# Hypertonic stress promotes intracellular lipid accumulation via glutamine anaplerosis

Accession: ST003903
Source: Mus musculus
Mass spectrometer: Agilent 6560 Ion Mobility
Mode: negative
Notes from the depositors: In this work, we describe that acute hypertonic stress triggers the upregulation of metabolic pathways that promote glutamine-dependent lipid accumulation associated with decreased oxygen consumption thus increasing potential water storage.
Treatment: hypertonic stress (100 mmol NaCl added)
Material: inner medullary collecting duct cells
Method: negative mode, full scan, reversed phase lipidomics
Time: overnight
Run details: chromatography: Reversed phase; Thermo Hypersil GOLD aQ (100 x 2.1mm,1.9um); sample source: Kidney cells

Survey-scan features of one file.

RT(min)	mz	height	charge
13.68	747.0421	7.9e3	-
13.68	1534.1220	7.5e3	-
13.68	701.0399	7.5e3	-
13.70	748.5511	1.7e4	-
13.70	355.0136	8.8e3	-
13.70	793.6967	8.3e3	-
13.71	581.5252	1.3e4	-
13.71	1554.1370	1.3e4	1
13.71	1578.1092	1.2e4	1
13.71	1572.1564	1.2e4	1
13.71	1588.1705	9.3e3	1
13.71	433.0128	9.1e3	-
13.71	369.0011	7.8e3	-
13.71	331.0027	7.7e3	-
13.71	651.0325	7.6e3	-
13.71	783.0450	7.5e3	-
13.71	511.0229	7.5e3	-
13.73	1520.1211	2.0e4	1
13.73	773.5742	1.5e4	-
13.73	591.5713	1.4e4	-
13.73	431.0105	8.5e3	-
13.73	357.0028	8.4e3	-
13.73	847.0501	8.2e3	-
13.73	817.0512	8.0e3	-
13.73	359.0018	7.9e3	-
13.73	1508.1242	7.8e3	-
13.73	735.0402	7.8e3	-
13.73	395.0079	7.7e3	-
13.73	839.0504	7.5e3	-
13.75	1626.1970	1.6e4	1
13.75	269.0015	9.2e3	-
13.75	1652.2113	9.0e3	1
13.75	405.0135	8.0e3	-
13.75	449.0131	8.0e3	-
13.75	513.0209	8.0e3	-
13.75	745.0387	7.8e3	-
13.75	557.0230	7.8e3	-
13.75	629.0306	7.7e3	-
13.75	755.0421	7.7e3	-
13.75	545.0218	7.7e3	-
13.75	697.0402	7.5e3	-
13.75	339.0068	7.5e3	-
13.76	1600.1737	2.0e4	1
13.76	1584.1549	1.7e4	1
13.76	877.5830	1.7e4	1
13.76	1580.1332	9.3e3	-
13.76	529.0239	8.3e3	-
13.76	537.4884	8.2e3	-
13.76	1610.1855	7.6e3	-
13.76	821.0486	7.6e3	-
13.78	924.5938	1.9e4	1
13.78	908.6006	1.9e4	1
13.78	823.5656	1.1e4	-
13.78	846.5649	8.8e3	-
13.78	837.6057	8.3e3	-
13.78	729.0392	8.0e3	-
13.78	507.4773	7.8e3	-
13.78	867.0565	7.6e3	-
13.80	649.6124	1.8e4	1
13.80	1479.0984	1.2e4	-
13.80	605.5846	9.3e3	-
13.80	474.2850	8.4e3	-
13.80	765.0446	8.1e3	-
13.80	421.1881	7.9e3	-
13.80	483.0187	7.8e3	-
13.81	1165.7549	1.7e4	1
13.81	733.6743	9.1e3	-
13.83	1480.1077	2.1e4	1
13.83	1191.7717	9.7e3	1
13.83	1434.1027	8.5e3	-
13.83	745.6120	8.3e3	-
13.85	1516.1011	2.1e4	1
13.85	903.5974	1.6e4	1
13.85	777.6971	1.4e4	1
13.85	1424.0472	9.3e3	1
13.85	906.6158	7.9e3	-
13.86	862.5573	1.1e4	-
13.86	758.5624	9.1e3	-
13.86	619.6001	8.8e3	-
13.86	1280.0809	8.1e3	-
13.86	1459.1137	7.7e3	-
13.88	1501.1348	1.6e4	-
13.88	886.5775	1.1e4	-
13.88	835.7365	9.7e3	-
13.88	1255.0718	9.6e3	-
13.88	852.6115	9.2e3	-
13.90	1418.0919	2.1e4	1
13.90	631.6022	1.1e4	-
13.90	821.7321	8.6e3	-
13.90	833.7326	7.5e3	-
13.93	1506.1302	2.1e4	1
13.93	1585.1835	1.4e4	-
13.93	679.6223	1.4e4	-
13.93	1457.1074	1.3e4	1
13.93	1518.1069	1.2e4	1
13.93	1463.1119	7.7e3	-
13.93	823.0477	7.4e3	-
13.94	892.6401	1.8e4	1
13.94	1559.1582	1.8e4	-
13.94	1406.0874	1.8e4	1
13.94	564.5363	1.7e4	1
13.94	1493.0943	1.3e4	-
13.94	1610.1963	9.3e3	1
13.94	1503.1398	7.8e3	-
13.94	433.0095	7.5e3	-
13.96	705.6711	2.1e4	1
13.96	901.6149	1.3e4	1
13.96	662.5734	1.1e4	-
13.96	909.6255	8.9e3	-
13.96	405.0131	8.4e3	-
13.96	1581.1439	7.7e3	-
13.98	1540.1521	1.7e4	-
13.98	759.5637	8.9e3	-
13.98	651.6236	8.3e3	-
13.98	771.0460	8.0e3	-
13.99	1515.1452	2.0e4	-
13.99	747.6863	1.1e4	-
13.99	925.5960	9.2e3	-
13.99	614.5197	7.9e3	-
14.01	854.6241	2.1e4	1
14.01	239.0591	1.9e4	-
14.01	1422.1194	1.0e4	1
14.03	1586.1986	1.6e4	1
14.03	1487.5340	9.5e3	2
14.04	1550.1692	1.6e4	1
14.04	1501.0460	1.0e4	2
14.04	1628.2082	9.8e3	1
14.06	1579.1747	8.7e3	-
14.06	1343.1198	7.7e3	-
14.08	1482.1302	1.5e4	1
14.08	1481.1493	1.4e4	-
14.08	1605.1886	1.3e4	1
14.08	636.6332	7.6e3	-
14.09	731.6293	9.8e3	-
14.11	1469.1324	7.5e3	-
14.13	735.6840	1.8e4	1
14.14	718.5387	2.1e4	1
14.14	1461.1300	2.0e4	1
14.14	1528.1656	8.5e3	1
14.16	1487.1480	1.4e4	1
14.16	1556.1468	7.5e3	1
14.18	722.6717	1.1e4	-
14.19	761.5171	1.4e4	-
14.19	1296.0803	1.0e4	1
14.19	1504.1405	1.0e4	1
14.19	717.6750	7.9e3	-
14.21	647.6333	1.9e4	1
14.23	1588.2162	1.2e4	1
14.24	1600.1498	1.1e4	1
14.28	1628.2111	8.7e3	1
14.31	1688.1996	2.0e4	1
14.33	765.6981	8.3e3	-
14.34	578.5515	1.6e4	-
14.34	968.5807	1.0e4	1
14.36	1570.1942	8.5e3	-
14.41	649.6399	1.6e4	-
14.41	1672.2376	1.1e4	1
14.41	839.6202	9.5e3	-
14.41	493.4984	9.4e3	-
14.41	848.5884	8.3e3	-
14.44	897.6311	1.7e4	1
14.44	923.6465	1.5e4	1
14.46	622.5810	1.1e4	-
14.46	1584.1888	1.1e4	1
14.46	437.0202	1.0e4	-
14.46	775.5804	9.1e3	-
14.46	848.7737	7.7e3	-
14.48	877.6140	1.5e4	-
14.48	333.0097	9.1e3	-
14.48	952.6250	8.1e3	-
14.48	705.6386	7.7e3	-
14.49	864.5735	1.1e4	-
14.49	911.6300	9.2e3	-
14.49	369.0063	9.2e3	-
14.49	1657.2491	7.9e3	-
14.49	345.0087	7.8e3	-
14.51	331.0007	1.2e4	-
14.51	551.5350	9.9e3	-
14.51	289.0062	9.2e3	-
14.51	801.6102	9.2e3	-
14.51	503.0195	8.8e3	-
14.51	176.9983	8.5e3	-
14.53	661.6464	1.3e4	-
14.53	585.0274	8.7e3	-
14.53	264.9918	8.3e3	-
14.54	224.9986	7.7e3	-
14.56	731.6909	1.8e4	1
14.56	239.0593	1.5e4	-
14.56	313.0782	1.4e4	-
14.56	165.0402	1.1e4	-
14.56	523.0213	8.5e3	-
14.56	244.9951	8.4e3	-
14.56	335.0066	8.3e3	-
14.56	919.0551	7.5e3	-
14.58	775.7216	1.2e4	-
14.58	276.9980	9.3e3	-
14.58	337.0050	8.6e3	-
14.58	393.0090	7.6e3	-
14.59	549.5245	1.1e4	-
14.59	242.9898	1.1e4	-
